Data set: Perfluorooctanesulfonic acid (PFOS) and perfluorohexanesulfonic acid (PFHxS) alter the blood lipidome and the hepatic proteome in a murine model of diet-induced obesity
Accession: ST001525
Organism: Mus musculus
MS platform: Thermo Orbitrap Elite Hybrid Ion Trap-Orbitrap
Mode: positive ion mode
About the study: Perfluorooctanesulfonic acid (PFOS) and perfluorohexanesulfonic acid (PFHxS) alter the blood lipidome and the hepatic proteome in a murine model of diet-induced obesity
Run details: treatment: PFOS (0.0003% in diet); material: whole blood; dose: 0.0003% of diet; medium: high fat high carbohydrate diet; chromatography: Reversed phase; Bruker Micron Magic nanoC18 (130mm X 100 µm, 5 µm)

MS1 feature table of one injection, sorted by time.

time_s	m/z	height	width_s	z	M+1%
1649	576.643	3.6e3	34	-	-
1649	831.487	3.4e3	18	2	87
1649	840.000	2.6e3	10	2	89
1649	728.077	2.1e3	36	-	-
1649	733.753	1.8e3	35	-	-
1649	666.687	1.4e3	35	-	-
1649	595.332	1.3e3	20	-	-
1649	668.339	9.9e2	16	-	-
1649	690.362	9.3e2	23	-	-
1649	842.478	8.7e2	8	-	-
1650	554.661	1.2e4	16	3	79
1650	720.750	6.9e3	36	3	105
1650	567.664	4.2e3	38	-	-
1650	573.339	3.6e3	19	3	69
1650	713.736	2.8e3	36	-	-
1650	555.663	2.1e3	16	-	-
1650	710.746	1.8e3	28	-	-
1650	739.763	1.7e3	31	-	-
1650	748.762	1.7e3	35	3	76
1650	714.405	1.1e3	16	-	-
1650	723.101	1.0e3	27	-	-
1650	851.493	8.9e2	7	-	-
1650	653.331	8.8e2	20	-	-
1653	726.425	3.6e3	36	-	-
1653	727.094	3.1e3	31	-	-
1653	612.359	2.4e3	17	-	-
1653	571.687	1.6e3	26	3	82
1653	617.314	1.2e3	8	-	-
1653	703.386	1.1e3	15	-	-
1653	796.476	9.6e2	10	-	-
1654	721.753	2.4e3	26	-	-
1654	591.339	1.8e3	20	-	-
1654	741.080	1.4e3	24	-	-
1654	855.207	1.2e3	18	-	-
1654	656.906	1.1e3	7	-	-
1654	657.367	1.0e3	23	-	-
1656	736.094	3.5e3	35	-	-
1656	728.411	2.3e3	39	-	-
1656	734.087	2.2e3	40	3	70
1656	712.051	1.3e3	12	-	-
1656	604.677	1.3e3	30	-	-
1656	747.739	9.6e2	13	-	-
1656	654.374	8.4e2	13	-	-
1658	726.760	3.4e3	36	-	-
1658	582.339	3.0e3	30	3	101
1658	741.101	2.9e3	26	-	-
1658	853.500	1.7e3	16	2	104
1658	736.763	1.3e3	21	-	-
1658	762.080	1.1e3	34	-	-
1658	552.072	1.0e3	38	-	-
1658	743.066	1.0e3	16	-	-
1659	575.012	5.1e3	15	3	84
1659	616.340	1.5e3	50	-	-
1659	590.001	1.3e3	37	3	75
1659	586.363	9.5e2	13	3	67
1659	609.591	8.8e2	14	-	-
1659	575.843	8.8e2	91	-	-
1659	777.090	8.2e2	8	3	86
1661	569.336	6.9e3	40	3	100
1661	576.663	2.9e3	13	3	91
1661	588.014	2.4e3	33	3	80
1661	755.776	2.1e3	29	-	-
1661	604.832	1.9e3	20	2	41
1661	673.700	1.8e3	63	-	-
1661	696.846	1.5e3	236	-	-
1661	583.991	1.4e3	8	3	125
1661	754.103	1.3e3	32	-	-
1661	566.889	1.1e3	204	-	-
1661	862.014	8.4e2	9	2	158
1662	735.425	5.0e3	34	3	108
1662	591.318	2.8e3	15	3	63
1662	581.022	2.2e3	12	-	-
1662	605.031	1.7e3	29	-	-
1662	743.087	1.5e3	46	3	72
1662	727.428	1.4e3	24	-	-
1662	740.097	1.0e3	26	-	-
1662	756.090	1.0e3	19	-	-
1662	791.767	8.4e2	17	-	-
1664	748.428	1.4e3	24	-	-
1664	608.847	1.1e3	61	-	-
1664	672.409	1.1e3	35	-	-
1666	736.429	1.8e3	55	-	-
1666	746.776	1.5e3	28	3	106
1666	757.762	1.2e3	40	-	-
1666	754.439	1.2e3	36	3	80
1666	676.889	1.2e3	16	-	-
1666	620.346	1.1e3	63	-	-
1667	741.769	2.3e3	27	-	-
1667	742.752	1.2e3	43	-	-
1667	761.452	9.1e2	16	3	132
1667	578.322	8.7e2	15	-	-
1667	771.121	8.3e2	30	-	-
1667	545.317	8.1e2	95	-	-
1669	750.101	3.3e3	36	3	118
1669	769.113	1.7e3	19	-	-
1669	603.025	1.4e3	34	-	-
1669	742.104	1.1e3	22	-	-
1669	632.592	1.0e3	56	-	-
1669	539.985	9.4e2	7	-	-
1669	661.011	9.2e2	22	-	-
1669	767.462	8.6e2	30	-	-
1669	776.756	8.6e2	59	-	-
1669	606.663	8.1e2	12	-	-
1672	389.251	4.9e3	29	1	24
1672	589.687	3.3e3	35	3	115
1672	595.362	2.0e3	34	3	89
1672	601.038	1.0e3	25	-	-
1672	757.428	1.0e3	32	-	-
1672	621.335	9.4e2	51	-	-
1672	748.075	8.3e2	26	-	-
1673	584.011	6.6e3	14	3	75
1673	432.091	3.9e3	23	-	-
1673	656.385	3.0e3	14	1	30
1673	613.697	2.6e3	32	-	-
1673	616.089	2.3e3	43	-	-
1673	447.123	2.3e3	55	-	-
1673	756.111	2.1e3	36	3	79
1673	597.014	2.0e3	21	3	92
1673	591.673	1.8e3	31	-	-
1673	605.993	1.7e3	10	3	80
1673	763.103	1.2e3	35	3	106
1673	574.335	1.2e3	10	-	-
1673	562.827	1.1e3	31	-	-
1673	599.000	8.6e2	18	-	-
1673	367.269	8.0e2	25	-	-
1674	668.025	2.5e3	74	-	-
1674	675.352	1.1e3	29	-	-
1674	639.359	9.8e2	17	-	-
1674	770.452	9.8e2	38	3	166
1674	541.065	9.7e2	22	-	-
1674	661.343	9.6e2	32	-	-
1674	583.070	9.1e2	29	-	-
1674	687.896	8.3e2	34	-	-
1676	413.077	2.0e4	19	1	24
1676	850.251	1.3e4	13	1	75
1676	1073.308	4.9e3	13	1	91
1676	815.214	4.6e3	8	1	77
1676	1072.307	4.4e3	13	-	-
1676	855.207	2.8e3	16	1	80
1676	668.693	2.2e3	21	-	-
1676	602.690	2.0e3	20	-	-
1676	697.375	1.8e3	77	-	-
1676	1038.271	1.7e3	19	-	-
1676	621.003	1.0e3	13	-	-
1676	698.401	1.0e3	18	-	-
1676	681.028	8.9e2	13	3	118
1676	668.004	8.1e2	15	-	-
1676	718.387	8.1e2	17	-	-
1678	599.021	3.2e3	34	-	-
1678	765.110	2.7e3	32	-	-
1678	617.365	1.6e3	16	3	89
1678	780.120	1.1e3	35	-	-
1678	515.891	9.9e2	300	-	-
1678	674.370	9.9e2	11	-	-
1678	765.779	9.8e2	31	-	-
1680	606.014	1.8e3	12	3	71
1680	611.690	1.7e3	19	3	91
1680	599.356	1.5e3	24	-	-
1680	683.369	1.5e3	61	-	-
1680	621.585	9.7e2	52	-	-
1680	676.387	9.1e2	36	-	-
1681	638.102	2.1e3	37	-	-
1681	627.096	1.7e3	55	-	-
1681	523.114	1.6e3	26	-	-
1681	626.845	1.6e3	21	-	-
1681	610.038	1.5e3	32	3	108
1681	573.834	1.5e3	21	-	-
1681	619.017	1.4e3	12	3	65
1681	698.652	1.2e3	33	-	-
1681	620.669	1.1e3	16	-	-
1681	605.585	1.1e3	15	-	-
1681	689.044	1.0e3	24	-	-
1681	578.341	9.7e2	21	-	-
1683	764.776	2.8e3	24	-	-
1683	604.363	1.9e3	31	3	104
1683	637.851	1.9e3	24	-	-
1683	594.076	1.2e3	53	-	-
1683	585.091	1.2e3	41	-	-
1683	794.127	1.0e3	32	-	-
1683	727.061	9.2e2	45	-	-
1683	777.090	8.5e2	24	-	-
1685	598.687	4.2e3	32	-	-
1685	690.027	1.2e3	20	3	67
1685	587.327	1.1e3	47	-	-
1685	628.707	9.7e2	13	-	-
1685	606.828	9.5e2	27	-	-
1685	593.825	9.0e2	38	-	-
1685	647.854	8.9e2	21	-	-
1685	547.333	8.5e2	41	-	-
1686	698.902	1.4e3	24	-	-
1686	779.452	1.3e3	37	3	129
1686	703.386	1.1e3	57	-	-
1686	415.052	9.1e2	70	-	-
1690	613.362	2.6e3	33	-	-
1690	638.353	1.8e3	17	-	-
1690	697.710	1.6e3	73	3	74
1690	794.461	1.2e3	31	-	-
1690	688.375	1.1e3	42	-	-
1690	687.645	1.1e3	31	-	-
1690	605.333	1.0e3	27	-	-
